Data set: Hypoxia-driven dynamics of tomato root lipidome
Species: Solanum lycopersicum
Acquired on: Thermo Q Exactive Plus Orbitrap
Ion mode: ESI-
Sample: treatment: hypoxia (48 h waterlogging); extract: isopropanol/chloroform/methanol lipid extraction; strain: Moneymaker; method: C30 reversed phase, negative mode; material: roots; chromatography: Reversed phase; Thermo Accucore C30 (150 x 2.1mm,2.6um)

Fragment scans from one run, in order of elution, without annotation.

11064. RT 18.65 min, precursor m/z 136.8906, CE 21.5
58.057 34
71.088 151
71.093 72
86.005 34
93.033 266
136.891 999

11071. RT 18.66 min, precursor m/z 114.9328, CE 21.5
68.994 250
97.930 108
99.924 626
114.933 999

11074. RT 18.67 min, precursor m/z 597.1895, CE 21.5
100.932 172
112.984 166
115.919 450
158.975 999
258.072 41

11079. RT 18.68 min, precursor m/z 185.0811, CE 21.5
71.003 234
125.096 200
138.889 64
139.888 71
140.899 604
141.091 645
141.904 72
156.894 999
163.192 50
185.082 546

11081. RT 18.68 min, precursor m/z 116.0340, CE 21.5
99.924 999

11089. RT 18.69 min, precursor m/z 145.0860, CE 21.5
70.991 49
83.049 59
99.925 54
100.932 463
101.060 67
101.932 58
115.919 999
116.919 93
116.927 47
145.086 40

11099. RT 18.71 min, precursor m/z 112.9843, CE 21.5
68.994 999
112.984 101

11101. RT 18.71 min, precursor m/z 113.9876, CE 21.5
68.994 999
69.998 828
97.930 161
113.988 177

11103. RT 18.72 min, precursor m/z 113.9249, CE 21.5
68.994 839
69.998 756
97.930 136
113.925 999

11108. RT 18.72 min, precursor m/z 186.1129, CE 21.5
125.096 596
127.888 45
139.888 54
141.903 58
142.095 27
142.897 147
158.892 285
186.113 999

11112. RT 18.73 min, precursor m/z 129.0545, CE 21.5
85.028 999
99.924 710

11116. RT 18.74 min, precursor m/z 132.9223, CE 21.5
100.932 91
115.919 999
116.919 46
132.922 209

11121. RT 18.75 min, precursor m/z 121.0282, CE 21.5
70.933 112
70.937 46
94.028 37
100.925 24
121.028 999

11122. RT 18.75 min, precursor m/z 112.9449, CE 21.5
68.994 999

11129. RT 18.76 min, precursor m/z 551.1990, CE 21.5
68.994 108
112.984 999

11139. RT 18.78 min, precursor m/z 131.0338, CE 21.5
85.064 134
87.044 336
98.938 71
99.924 309
113.023 70
113.925 999
131.034 118

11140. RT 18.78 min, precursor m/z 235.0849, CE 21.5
90.932 622
102.932 320
103.919 346
106.927 515
124.859 171
128.984 501
145.016 999
146.959 496
176.025 174
178.041 302
202.940 655
221.764 173

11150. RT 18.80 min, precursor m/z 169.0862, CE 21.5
71.049 102
97.064 62
125.059 87
125.096 999
169.086 398

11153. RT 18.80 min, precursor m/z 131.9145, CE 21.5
99.924 61
100.932 62
115.919 999

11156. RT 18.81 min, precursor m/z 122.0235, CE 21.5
53.998 72
74.957 66
94.029 344
122.023 999

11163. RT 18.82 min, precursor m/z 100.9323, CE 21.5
99.924 323
100.902 5
100.925 322
100.932 999
100.966 7

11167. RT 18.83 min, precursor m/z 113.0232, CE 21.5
68.994 999

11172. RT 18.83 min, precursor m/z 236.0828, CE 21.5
91.930 278
103.919 169
107.925 158
117.089 82
145.930 83
174.009 157
176.025 828
178.040 999
178.916 77
194.035 122
203.941 121
204.940 230
236.083 273

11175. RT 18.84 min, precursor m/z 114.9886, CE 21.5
68.994 205
97.930 121
99.924 999

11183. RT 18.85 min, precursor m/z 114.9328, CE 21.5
68.994 154
71.022 55
97.930 114
99.924 647
114.933 999

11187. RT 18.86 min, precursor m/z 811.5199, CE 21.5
100.932 163
115.919 420
158.975 999

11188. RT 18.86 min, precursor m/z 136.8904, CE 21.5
69.002 144
69.006 323
81.871 15
93.033 93
108.021 20
130.935 15
136.891 999

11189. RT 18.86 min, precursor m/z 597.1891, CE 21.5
91.902 43
100.932 216
112.984 163
115.919 471
158.975 999
421.935 42
475.451 51

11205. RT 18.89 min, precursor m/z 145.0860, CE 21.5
83.049 43
99.924 62
100.932 673
101.933 75
115.919 999
116.919 110
116.927 44

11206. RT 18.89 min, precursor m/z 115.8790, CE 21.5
70.675 112
99.924 999
